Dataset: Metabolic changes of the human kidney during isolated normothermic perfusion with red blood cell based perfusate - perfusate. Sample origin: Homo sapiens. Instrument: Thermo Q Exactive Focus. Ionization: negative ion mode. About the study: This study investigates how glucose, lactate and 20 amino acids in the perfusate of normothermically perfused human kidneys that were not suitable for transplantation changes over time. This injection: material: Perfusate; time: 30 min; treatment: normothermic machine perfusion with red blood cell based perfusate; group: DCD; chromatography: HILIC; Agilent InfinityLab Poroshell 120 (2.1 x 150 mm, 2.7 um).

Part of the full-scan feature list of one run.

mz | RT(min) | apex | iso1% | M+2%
324.944 | 3.39 | 4.2e4 | - | -
253.019 | 3.40 | 1.2e5 | - | -
355.984 | 3.40 | 5.9e4 | - | -
234.931 | 3.40 | 5.7e4 | - | -
156.945 | 3.40 | 5.7e4 | - | -
357.981 | 3.40 | 3.5e4 | - | -
116.004 | 3.41 | 2.0e5 | - | -
462.989 | 3.41 | 1.2e5 | 29 | -
329.482 | 3.41 | 1.1e5 | - | -
331.918 | 3.41 | 1.1e5 | - | -
460.992 | 3.41 | 9.9e4 | 39 | -
276.931 | 3.41 | 8.9e4 | - | -
178.859 | 3.41 | 6.5e4 | - | -
434.893 | 3.41 | 3.4e4 | - | -
74.940 | 3.41 | 2.2e5 | - | -
187.019 | 3.41 | 1.3e5 | - | -
356.982 | 3.41 | 7.1e4 | - | -
354.985 | 3.41 | 6.7e4 | - | -
135.074 | 3.41 | 5.5e4 | - | -
837.335 | 3.41 | 3.3e4 | - | -
118.001 | 3.42 | 1.3e5 | - | -
253.942 | 3.42 | 9.8e4 | - | -
466.984 | 3.42 | 4.1e4 | - | -
499.656 | 3.42 | 3.5e4 | - | -
838.001 | 3.42 | 5.1e4 | - | -
257.939 | 3.43 | 1.4e5 | - | -
329.922 | 3.43 | 1.0e5 | - | -
200.951 | 3.43 | 3.5e4 | - | -
302.066 | 3.43 | 3.3e4 | - | -
332.915 | 3.44 | 1.7e5 | - | -
305.976 | 3.44 | 3.8e4 | - | -
517.989 | 3.44 | 3.2e4 | - | -
96.922 | 3.44 | 1.6e5 | - | -
328.484 | 3.44 | 8.4e4 | - | -
222.968 | 3.46 | 2.6e5 | - | -
134.990 | 3.46 | 4.3e4 | - | -
370.159 | 3.47 | 2.5e5 | - | -
278.938 | 3.47 | 5.2e4 | - | -
177.860 | 3.47 | 6.1e4 | - | -
197.958 | 3.48 | 1.1e5 | - | -
311.223 | 3.48 | 3.5e4 | - | -
254.938 | 3.48 | 1.8e5 | - | -
209.067 | 3.48 | 4.4e4 | - | -
280.938 | 3.50 | 6.7e4 | - | -
371.161 | 3.50 | 4.7e4 | - | -
202.960 | 3.50 | 4.2e4 | - | -
163.840 | 3.51 | 2.5e5 | - | -
87.045 | 3.52 | 1.7e5 | - | -
221.970 | 3.52 | 6.6e4 | - | -
303.050 | 3.53 | 1.4e5 | - | -
214.144 | 3.53 | 5.0e4 | - | -
315.894 | 3.53 | 3.3e4 | - | -
149.045 | 3.53 | 3.2e4 | - | -
180.859 | 3.54 | 8.4e4 | - | -
180.052 | 3.54 | 7.0e4 | - | -
134.936 | 3.54 | 3.5e4 | - | -
225.024 | 3.54 | 3.3e4 | - | -
259.022 | 3.55 | 1.0e5 | - | -
305.047 | 3.55 | 5.3e4 | - | -
239.106 | 3.56 | 3.3e4 | - | -
168.832 | 3.57 | 1.2e5 | - | -
217.048 | 3.57 | 3.4e4 | - | -
165.837 | 3.57 | 2.4e5 | - | -
184.005 | 3.59 | 2.1e5 | - | -
239.005 | 3.59 | 9.9e4 | - | -
236.092 | 3.59 | 7.6e4 | - | -
286.925 | 3.59 | 2.3e5 | - | -
288.922 | 3.59 | 2.2e5 | - | -
385.150 | 3.59 | 1.4e5 | - | -
237.008 | 3.59 | 1.1e5 | - | -
149.025 | 3.59 | 7.1e4 | - | -
250.949 | 3.59 | 4.9e4 | - | -
142.925 | 3.60 | 4.6e4 | - | -
173.968 | 3.61 | 1.6e5 | - | -
186.002 | 3.61 | 1.2e5 | - | -
237.916 | 3.61 | 9.2e4 | - | -
239.913 | 3.61 | 6.4e4 | - | -
327.072 | 3.61 | 3.4e4 | - | -
406.135 | 3.62 | 9.1e4 | - | -
241.002 | 3.62 | 3.6e4 | - | -
283.068 | 3.62 | 3.9e4 | - | -
183.934 | 3.62 | 3.5e4 | - | -
408.132 | 3.62 | 3.4e4 | - | -
204.942 | 3.63 | 4.1e4 | - | -
176.961 | 3.63 | 2.3e5 | - | -
161.935 | 3.63 | 1.9e5 | - | -
283.082 | 3.63 | 7.7e4 | - | -
267.036 | 3.63 | 4.2e4 | - | -
407.129 | 3.64 | 1.5e5 | - | -
290.919 | 3.64 | 7.4e4 | - | -
270.798 | 3.64 | 4.8e4 | - | -
265.039 | 3.64 | 4.7e4 | - | -
162.934 | 3.64 | 4.3e4 | - | -
266.804 | 3.64 | 4.1e4 | - | -
299.080 | 3.64 | 3.3e4 | - | -
335.037 | 3.65 | 2.4e5 | - | -
333.040 | 3.65 | 2.3e5 | - | -
152.884 | 3.65 | 2.0e5 | - | -
277.059 | 3.65 | 1.5e5 | 11 | 33
439.969 | 3.65 | 5.7e4 | - | -
110.899 | 3.65 | 5.2e4 | - | -
201.983 | 3.65 | 5.1e4 | - | -
497.928 | 3.65 | 3.1e4 | - | -
226.996 | 3.65 | 2.4e5 | - | -
243.135 | 3.65 | 4.9e4 | - | -
169.045 | 3.66 | 4.0e4 | - | -
154.881 | 3.66 | 7.1e4 | - | -
131.035 | 3.68 | 1.4e5 | - | -
228.993 | 3.68 | 7.8e4 | - | -
337.034 | 3.68 | 7.6e4 | - | -
229.119 | 3.68 | 7.3e4 | - | -
151.028 | 3.68 | 5.6e4 | - | -
230.801 | 3.68 | 4.3e4 | - | -
262.090 | 3.68 | 3.7e4 | - | -
208.845 | 3.68 | 5.3e4 | - | -
210.000 | 3.68 | 5.0e4 | - | -
167.837 | 3.68 | 4.1e4 | - | -
342.025 | 3.68 | 4.0e4 | - | -
160.044 | 3.69 | 1.8e5 | - | -
202.108 | 3.69 | 6.8e4 | - | -
157.976 | 3.69 | 4.5e4 | - | -
232.801 | 3.69 | 3.4e4 | - | -
299.061 | 3.70 | 4.7e4 | - | -
212.839 | 3.71 | 3.7e4 | - | -
437.972 | 3.71 | 6.4e4 | - | -
228.804 | 3.71 | 3.4e4 | - | -
380.014 | 3.72 | 1.5e5 | - | -
167.048 | 3.72 | 9.7e4 | - | -
198.027 | 3.72 | 3.4e4 | - | -
119.976 | 3.72 | 3.2e4 | - | -
265.942 | 3.72 | 3.2e4 | - | -
231.803 | 3.73 | 3.4e4 | - | -
118.969 | 3.73 | 5.5e4 | - | -
132.075 | 3.74 | 2.8e5 | - | -
134.938 | 3.74 | 3.9e4 | - | -
112.084 | 3.74 | 3.5e4 | - | -
210.842 | 3.74 | 7.2e4 | - | -
205.987 | 3.76 | 3.1e4 | - | -
117.056 | 3.76 | 1.4e5 | - | -
268.801 | 3.77 | 6.8e4 | - | -
126.031 | 3.77 | 5.4e4 | - | -
234.803 | 3.77 | 3.8e4 | - | -
157.027 | 3.79 | 3.6e4 | - | -
150.886 | 3.80 | 1.7e5 | - | -
382.010 | 3.80 | 1.2e5 | - | -
263.084 | 3.80 | 1.0e5 | - | -
192.033 | 3.80 | 9.2e4 | - | -
297.064 | 3.80 | 7.8e4 | - | -
236.799 | 3.80 | 3.8e4 | - | -
255.823 | 3.80 | 3.3e4 | - | -
259.821 | 3.81 | 4.3e4 | - | -
112.021 | 3.81 | 3.8e4 | - | -
151.040 | 3.81 | 3.7e4 | - | -
189.113 | 3.83 | 5.7e4 | - | -
177.022 | 3.84 | 3.5e4 | - | -
214.022 | 3.86 | 6.2e4 | - | -
167.837 | 3.86 | 3.8e4 | - | -
261.822 | 3.87 | 4.0e4 | - | -
174.023 | 3.88 | 9.9e4 | - | -
134.936 | 3.88 | 4.6e4 | - | -
157.036 | 3.88 | 4.5e4 | - | -
257.820 | 3.89 | 3.6e4 | - | -
216.025 | 3.90 | 5.2e4 | - | -
119.986 | 3.91 | 4.2e4 | - | -
138.890 | 3.92 | 9.4e4 | - | -
258.822 | 3.92 | 3.4e4 | - | -
167.837 | 3.92 | 3.3e4 | - | -
121.944 | 3.95 | 1.7e5 | - | -
158.057 | 3.96 | 3.6e4 | - | -
112.020 | 3.97 | 5.5e4 | - | -
134.852 | 3.97 | 4.5e4 | - | -
237.861 | 3.97 | 3.1e4 | - | -
114.056 | 3.98 | 5.4e4 | - | -
110.036 | 3.98 | 4.5e4 | - | -
172.073 | 3.98 | 1.3e5 | - | -
177.905 | 3.99 | 7.7e4 | - | -
126.031 | 4.00 | 5.3e4 | - | -
125.024 | 4.02 | 1.1e5 | - | -
113.049 | 4.03 | 1.9e5 | - | -
211.977 | 4.03 | 1.4e5 | - | -
112.083 | 4.03 | 5.8e4 | - | -
134.936 | 4.03 | 4.1e4 | - | -
193.854 | 4.04 | 3.6e4 | - | -
191.858 | 4.05 | 7.4e4 | - | -
155.865 | 4.06 | 4.3e4 | - | -
153.868 | 4.08 | 5.8e4 | - | -
148.970 | 4.08 | 3.4e4 | - | -
174.887 | 4.09 | 6.1e4 | - | -
105.019 | 4.09 | 4.1e4 | - | -
181.072 | 4.10 | 8.1e4 | - | -
179.902 | 4.10 | 4.9e4 | - | -
304.078 | 4.16 | 3.3e4 | - | -
407.033 | 4.18 | 5.7e4 | - | -
124.984 | 4.18 | 3.5e4 | - | -
105.019 | 4.21 | 4.0e4 | - | -
201.035 | 4.21 | 7.8e4 | - | -
432.151 | 4.22 | 9.5e4 | - | -
81.046 | 4.24 | 7.0e4 | - | -
199.038 | 4.25 | 2.3e5 | - | -
214.028 | 4.25 | 1.4e5 | - | -
204.924 | 4.29 | 3.2e4 | - | -
330.919 | 4.30 | 9.4e4 | 27 | -
189.861 | 4.32 | 1.0e5 | - | -
157.976 | 4.32 | 3.6e4 | - | -
332.915 | 4.35 | 4.1e4 | - | -
241.046 | 4.37 | 6.9e4 | - | -
96.986 | 4.39 | 8.9e4 | - | -
134.061 | 4.40 | 4.4e4 | - | -
129.019 | 4.43 | 3.7e4 | - | -
123.056 | 4.43 | 2.2e5 | - | -
137.072 | 4.44 | 5.0e4 | - | -
140.986 | 4.46 | 6.1e4 | - | -
136.898 | 4.48 | 3.7e4 | - | -
94.980 | 4.54 | 2.7e5 | - | -
214.047 | 4.55 | 4.0e4 | - | -
254.015 | 4.56 | 5.4e4 | - | -
146.028 | 4.62 | 2.1e5 | - | -
268.077 | 4.62 | 1.0e5 | - | -
89.002 | 4.63 | 3.4e4 | - | -
89.047 | 4.65 | 4.0e4 | - | -
223.082 | 4.67 | 2.5e5 | - | -
86.000 | 4.68 | 1.0e5 | - | -
195.906 | 4.69 | 1.4e5 | - | -
163.061 | 4.71 | 5.5e4 | - | -
192.911 | 4.72 | 5.1e4 | - | -
201.906 | 4.72 | 4.5e4 | - | -
176.984 | 4.72 | 3.6e4 | - | -
221.104 | 4.73 | 2.0e5 | - | -
89.002 | 4.73 | 6.0e4 | - | -
157.006 | 4.73 | 3.4e4 | - | -
243.062 | 4.76 | 9.1e4 | - | -
226.057 | 4.76 | 5.8e4 | - | -
332.084 | 4.76 | 5.3e4 | - | -
89.047 | 4.77 | 5.5e4 | - | -
181.051 | 4.82 | 3.8e4 | - | -
99.006 | 4.83 | 4.7e4 | - | -
127.001 | 4.85 | 1.4e5 | - | -
196.903 | 4.88 | 3.8e4 | - | -
330.069 | 4.92 | 6.5e4 | - | -
172.958 | 4.92 | 4.6e4 | - | -
101.024 | 4.96 | 1.5e5 | - | -
137.024 | 4.96 | 4.6e4 | - | -
89.047 | 4.98 | 9.5e4 | - | -
210.088 | 4.98 | 1.5e5 | - | -
218.876 | 4.99 | 7.1e4 | - | -
89.047 | 5.05 | 1.2e5 | - | -
115.040 | 5.07 | 1.2e5 | - | -
183.934 | 5.07 | 5.7e4 | - | -
194.093 | 5.07 | 6.0e4 | - | -
147.066 | 5.08 | 1.1e5 | - | -
357.105 | 5.09 | 3.2e4 | - | -
174.040 | 5.11 | 3.8e4 | - | -
216.880 | 5.11 | 1.3e5 | - | -
175.124 | 5.13 | 8.2e4 | - | -
141.924 | 5.15 | 4.5e4 | - | -
89.047 | 5.17 | 1.9e5 | - | -
131.061 | 5.17 | 4.6e4 | - | -
89.001 | 5.20 | 1.9e5 | - | -
160.954 | 5.21 | 8.5e4 | - | -
83.025 | 5.21 | 3.2e4 | - | -
89.002 | 5.23 | 2.3e5 | - | -
283.082 | 5.24 | 1.3e5 | 23 | -
174.041 | 5.24 | 4.9e4 | - | -
118.927 | 5.24 | 3.8e4 | - | -
89.046 | 5.25 | 2.2e5 | - | -
216.854 | 5.25 | 1.4e5 | - | -
158.956 | 5.25 | 9.5e4 | - | -
349.074 | 5.26 | 1.8e5 | - | -
89.046 | 5.27 | 2.6e5 | - | -
161.913 | 5.27 | 2.4e5 | - | -
89.048 | 5.28 | 1.7e5 | - | -
213.004 | 5.29 | 8.9e4 | - | -
164.091 | 5.29 | 5.3e4 | - | -
189.040 | 5.29 | 5.0e4 | - | -
89.047 | 5.31 | 2.6e5 | - | -
378.106 | 5.31 | 3.6e4 | - | -
231.068 | 5.31 | 3.3e4 | - | -
89.002 | 5.32 | 2.8e5 | - | -
161.072 | 5.33 | 5.4e4 | - | -
162.914 | 5.33 | 3.5e4 | - | -
191.107 | 5.34 | 4.1e4 | - | -
162.957 | 5.35 | 4.0e4 | - | -
248.080 | 5.35 | 3.9e4 | - | -
235.120 | 5.35 | 6.1e4 | - | -
319.152 | 5.35 | 4.7e4 | - | -
192.078 | 5.36 | 4.9e4 | - | -
89.041 | 5.37 | 5.4e4 | - | -
89.001 | 5.38 | 1.3e5 | - | -
270.975 | 5.38 | 7.4e4 | - | -
148.980 | 5.38 | 1.6e5 | - | -
314.982 | 5.38 | 3.2e4 | - | -
71.014 | 5.40 | 4.0e4 | - | -
186.972 | 5.40 | 5.4e4 | - | -
287.990 | 5.41 | 8.6e4 | - | -
241.030 | 5.41 | 4.0e4 | - | -
204.048 | 5.42 | 8.9e4 | - | -
89.042 | 5.42 | 7.3e4 | - | -
126.998 | 5.43 | 4.7e4 | - | -
282.252 | 5.43 | 4.0e4 | - | -
204.965 | 5.43 | 3.3e4 | - | -
105.019 | 5.44 | 5.3e4 | - | -
89.002 | 5.45 | 2.9e5 | - | -
258.997 | 5.45 | 5.3e4 | - | -
118.927 | 5.45 | 3.6e4 | - | -
248.104 | 5.45 | 3.6e4 | - | -
217.052 | 5.45 | 3.4e4 | - | -
221.012 | 5.45 | 9.9e4 | - | -
189.950 | 5.45 | 3.1e4 | - | -
186.974 | 5.46 | 7.3e4 | - | -
145.050 | 5.46 | 6.9e4 | - | -
217.854 | 5.46 | 4.1e4 | - | -
387.003 | 5.46 | 3.7e4 | - | -
377.113 | 5.47 | 6.9e4 | - | -
172.088 | 5.47 | 1.4e5 | - | -
172.031 | 5.47 | 8.1e4 | - | -
174.041 | 5.47 | 5.9e4 | - | -
276.135 | 5.48 | 6.9e4 | - | -
173.072 | 5.48 | 5.8e4 | - | -
188.949 | 5.49 | 1.8e5 | - | -
191.055 | 5.49 | 6.2e4 | - | -
346.944 | 5.49 | 4.1e4 | - | -
215.138 | 5.49 | 6.0e4 | - | -
89.003 | 5.50 | 2.6e5 | - | -
91.031 | 5.50 | 2.1e5 | - | -
115.921 | 5.50 | 1.1e5 | - | -
251.115 | 5.50 | 1.0e5 | - | -
187.111 | 5.50 | 6.2e4 | - | -
180.012 | 5.50 | 3.1e4 | - | -
174.002 | 5.51 | 2.7e5 | - | -
214.946 | 5.51 | 1.3e5 | - | -
373.963 | 5.51 | 3.4e4 | - | -
392.959 | 5.52 | 5.2e4 | - | -
255.994 | 5.52 | 3.6e4 | - | -
288.986 | 5.52 | 2.9e5 | - | -
202.041 | 5.52 | 1.4e5 | - | -
170.082 | 5.53 | 2.9e5 | - | -
205.052 | 5.53 | 7.6e4 | - | -
186.974 | 5.53 | 7.0e4 | - | -
163.008 | 5.53 | 5.3e4 | - | -
180.078 | 5.54 | 5.9e4 | - | -
237.005 | 5.54 | 4.7e4 | - | -
217.012 | 5.54 | 1.4e5 | - | -
114.024 | 5.54 | 7.2e4 | - | -
118.927 | 5.54 | 3.5e4 | - | -
89.046 | 5.55 | 1.4e5 | - | -
292.923 | 5.55 | 4.9e4 | - | -
151.042 | 5.55 | 5.4e4 | - | -
182.066 | 5.56 | 1.7e5 | - | -
151.061 | 5.56 | 1.1e5 | - | -
313.051 | 5.56 | 8.8e4 | - | -
171.831 | 5.56 | 8.4e4 | - | -
211.008 | 5.56 | 5.2e4 | - | -
187.002 | 5.57 | 5.2e4 | - | -
134.080 | 5.57 | 4.0e4 | - | -
213.186 | 5.58 | 4.5e4 | - | -
199.998 | 5.58 | 3.3e4 | - | -
125.001 | 5.59 | 1.1e5 | - | -
253.119 | 5.59 | 7.2e4 | - | -
192.998 | 5.59 | 5.3e4 | - | -
373.061 | 5.59 | 3.7e4 | - | -
180.059 | 5.59 | 2.7e5 | 18 | -
118.005 | 5.59 | 4.7e4 | - | -
242.221 | 5.59 | 3.4e4 | - | -
195.077 | 5.60 | 3.1e4 | - | -
169.834 | 5.60 | 1.6e5 | - | -
147.056 | 5.60 | 4.7e4 | - | -
167.837 | 5.61 | 1.4e5 | - | -
89.048 | 5.61 | 8.4e4 | - | -
239.104 | 5.61 | 7.2e4 | - | -
89.043 | 5.61 | 5.8e4 | - | -
278.077 | 5.61 | 5.0e4 | - | -
207.048 | 5.61 | 4.1e4 | - | -
158.046 | 5.61 | 3.3e4 | - | -
243.968 | 5.61 | 8.7e4 | - | -
134.031 | 5.61 | 4.6e4 | - | -
148.096 | 5.62 | 1.2e5 | - | -
224.104 | 5.62 | 3.8e4 | - | -
135.027 | 5.63 | 1.5e5 | - | -
925.705 | 5.63 | 6.7e4 | - | -
162.982 | 5.63 | 6.2e4 | - | -
275.026 | 5.63 | 3.5e4 | - | -
89.003 | 5.63 | 2.2e5 | - | -
159.076 | 5.63 | 9.2e4 | - | -
187.107 | 5.65 | 2.8e5 | - | -
289.985 | 5.65 | 5.3e4 | - | -
145.077 | 5.66 | 1.4e5 | - | -
85.030 | 5.66 | 4.1e4 | - | -
231.049 | 5.66 | 4.0e4 | - | -
89.003 | 5.67 | 2.1e5 | - | -
201.123 | 5.68 | 1.0e5 | - | -
135.031 | 5.68 | 6.2e4 | - | -
89.001 | 5.69 | 1.8e5 | - | -
213.950 | 5.69 | 3.4e4 | - | -
89.048 | 5.70 | 2.7e5 | - | -
133.031 | 5.70 | 1.6e5 | - | -
174.041 | 5.72 | 5.7e4 | - | -
89.006 | 5.72 | 3.5e4 | - | -
186.975 | 5.73 | 5.3e4 | - | -
105.019 | 5.73 | 4.6e4 | - | -
187.111 | 5.74 | 4.9e4 | - | -
